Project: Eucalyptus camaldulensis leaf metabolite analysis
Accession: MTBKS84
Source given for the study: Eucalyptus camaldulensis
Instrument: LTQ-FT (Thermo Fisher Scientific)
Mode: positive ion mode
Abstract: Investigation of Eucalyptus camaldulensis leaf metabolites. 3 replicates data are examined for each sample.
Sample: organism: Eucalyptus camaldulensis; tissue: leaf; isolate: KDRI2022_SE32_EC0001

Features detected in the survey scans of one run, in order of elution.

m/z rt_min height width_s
329.100 32.55 1.4e4 10
1249.445 32.55 1.3e4 10
540.947 32.55 1.3e4 13
329.091 32.55 1.2e4 8
725.125 32.55 1.2e4 10
541.190 32.59 3.5e4 10
519.208 32.59 2.7e4 10
610.275 32.59 1.5e4 27
439.158 32.59 1.3e4 11
393.188 32.66 3.0e4 7
811.403 32.68 1.7e4 17
356.176 32.71 3.3e4 4
540.244 32.71 2.3e4 12
545.200 32.71 1.9e4 16
657.109 32.71 1.2e4 10
371.197 32.73 1.6e4 14
311.995 32.73 1.5e4 20
540.613 32.73 1.4e4 26
725.338 32.75 1.5e4 10
720.417 32.75 1.4e4 10
725.360 32.75 1.4e4 9
388.233 32.75 1.2e4 13
393.178 32.75 1.1e4 10
333.191 32.79 3.1e4 12
350.214 32.79 1.8e4 12
417.143 32.79 1.6e4 13
481.168 32.79 1.6e4 7
687.325 32.79 1.5e4 11
463.158 32.79 1.2e4 11
350.209 32.82 3.7e4 12
688.246 32.82 3.6e4 9
355.170 32.82 3.5e4 16
377.042 32.82 3.2e4 16
436.218 32.82 2.5e4 6
549.231 32.82 2.1e4 9
271.188 32.82 2.0e4 28
544.276 32.82 2.0e4 9
693.201 32.82 1.8e4 12
441.173 32.82 1.6e4 15
388.161 32.82 1.5e4 9
